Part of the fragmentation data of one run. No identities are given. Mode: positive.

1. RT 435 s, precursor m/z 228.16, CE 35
strong (>30%): 169.10
medium (5-30%): 170.20
weak (<5%): 211.05

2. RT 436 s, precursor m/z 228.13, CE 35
strong (>30%): 169.13
medium (5-30%): 170.12

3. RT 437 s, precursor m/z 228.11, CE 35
strong (>30%): 169.12
medium (5-30%): 170.14
weak (<5%): 211.18 193.11

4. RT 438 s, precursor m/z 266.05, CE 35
strong (>30%): 249.06

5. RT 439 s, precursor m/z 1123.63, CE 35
strong (>30%): 1066.61 1065.63
medium (5-30%): 1107.70 1106.68 1105.67 1067.71 994.59
weak (<5%): 1096.74 1095.69 1038.50 1037.67 995.60 898.44 863.20

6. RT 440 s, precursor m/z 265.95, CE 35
strong (>30%): 249.05

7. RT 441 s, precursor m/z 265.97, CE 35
strong (>30%): 249.03

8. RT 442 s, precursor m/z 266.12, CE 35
strong (>30%): 249.04

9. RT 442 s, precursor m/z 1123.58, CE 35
strong (>30%): 1066.67 1065.62
medium (5-30%): 1107.76 1106.64 1105.62 1067.66 994.73
weak (<5%): 1096.60 1095.58 1038.58 1037.63 995.60 994.11 863.40

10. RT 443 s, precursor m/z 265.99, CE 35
strong (>30%): 249.13

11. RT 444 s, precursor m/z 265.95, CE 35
strong (>30%): 249.05

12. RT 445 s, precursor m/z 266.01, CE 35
strong (>30%): 249.04

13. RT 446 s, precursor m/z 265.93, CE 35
strong (>30%): 249.04

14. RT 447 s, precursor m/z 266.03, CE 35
strong (>30%): 249.06

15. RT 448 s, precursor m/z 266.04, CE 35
strong (>30%): 249.21
medium (5-30%): 248.60

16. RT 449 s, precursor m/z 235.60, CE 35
strong (>30%): 86.09
medium (5-30%): 87.01

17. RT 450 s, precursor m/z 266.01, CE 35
strong (>30%): 249.08

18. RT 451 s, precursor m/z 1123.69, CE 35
strong (>30%): 1066.63 1065.62
medium (5-30%): 1107.69 1106.66 1105.64 1067.63 994.62
weak (<5%): 1095.66 1037.60 995.59 863.48

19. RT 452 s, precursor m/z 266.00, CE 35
strong (>30%): 249.05

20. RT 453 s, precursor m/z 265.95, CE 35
strong (>30%): 249.06

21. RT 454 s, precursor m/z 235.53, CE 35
strong (>30%): 86.03
medium (5-30%): 87.10

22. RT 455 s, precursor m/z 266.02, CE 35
strong (>30%): 249.07

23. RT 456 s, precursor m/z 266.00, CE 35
strong (>30%): 249.05

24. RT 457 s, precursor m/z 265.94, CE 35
strong (>30%): 249.08

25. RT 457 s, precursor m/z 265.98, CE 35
strong (>30%): 249.07

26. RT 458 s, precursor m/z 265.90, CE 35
strong (>30%): 249.14
medium (5-30%): 248.51

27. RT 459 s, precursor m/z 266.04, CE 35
strong (>30%): 249.07

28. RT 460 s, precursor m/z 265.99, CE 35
strong (>30%): 249.04

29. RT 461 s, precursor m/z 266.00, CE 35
strong (>30%): 249.12

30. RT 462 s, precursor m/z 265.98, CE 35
strong (>30%): 249.05

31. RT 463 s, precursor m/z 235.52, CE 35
strong (>30%): 86.02
medium (5-30%): 87.05
weak (<5%): 194.98

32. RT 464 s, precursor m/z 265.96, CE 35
strong (>30%): 249.15

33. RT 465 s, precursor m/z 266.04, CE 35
strong (>30%): 249.13

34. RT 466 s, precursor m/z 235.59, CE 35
strong (>30%): 86.07
medium (5-30%): 87.13

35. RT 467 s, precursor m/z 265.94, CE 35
strong (>30%): 249.05

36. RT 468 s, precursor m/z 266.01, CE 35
strong (>30%): 249.06

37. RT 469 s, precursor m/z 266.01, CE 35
strong (>30%): 249.11

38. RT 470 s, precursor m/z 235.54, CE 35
strong (>30%): 86.07
medium (5-30%): 87.08
weak (<5%): 195.05

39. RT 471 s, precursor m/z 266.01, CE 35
strong (>30%): 249.05

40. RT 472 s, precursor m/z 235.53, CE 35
strong (>30%): 86.01
medium (5-30%): 87.10
weak (<5%): 214.26 195.00

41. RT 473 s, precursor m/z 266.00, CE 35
strong (>30%): 249.04

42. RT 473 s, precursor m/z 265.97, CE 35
strong (>30%): 249.13

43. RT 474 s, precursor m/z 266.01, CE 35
strong (>30%): 249.03

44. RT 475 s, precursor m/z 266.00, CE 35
strong (>30%): 249.07

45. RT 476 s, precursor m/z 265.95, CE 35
strong (>30%): 249.01

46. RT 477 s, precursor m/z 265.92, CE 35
strong (>30%): 249.10

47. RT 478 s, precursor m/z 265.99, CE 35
strong (>30%): 249.13

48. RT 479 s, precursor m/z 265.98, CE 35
strong (>30%): 249.09

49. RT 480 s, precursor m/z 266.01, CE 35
strong (>30%): 249.05

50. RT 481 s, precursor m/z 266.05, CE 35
strong (>30%): 249.01

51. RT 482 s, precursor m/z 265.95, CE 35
strong (>30%): 249.05

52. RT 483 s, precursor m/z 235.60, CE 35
strong (>30%): 86.00
medium (5-30%): 87.08

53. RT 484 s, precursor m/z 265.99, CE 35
strong (>30%): 249.06

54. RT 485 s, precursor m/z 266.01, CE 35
strong (>30%): 249.09

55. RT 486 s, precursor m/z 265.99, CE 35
strong (>30%): 249.02

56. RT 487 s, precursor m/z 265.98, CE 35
strong (>30%): 249.03

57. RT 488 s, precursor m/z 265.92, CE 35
strong (>30%): 249.03

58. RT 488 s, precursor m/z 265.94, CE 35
strong (>30%): 249.06

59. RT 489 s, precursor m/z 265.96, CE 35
strong (>30%): 249.07

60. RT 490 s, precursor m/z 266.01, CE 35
strong (>30%): 249.05

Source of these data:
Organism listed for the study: Lotus japonicus
Instrument: LTQ-FT (Thermo Fisher Scientific)
Run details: ecotype: B-129; organism: Lotus japonicus; tissue: stem
Study: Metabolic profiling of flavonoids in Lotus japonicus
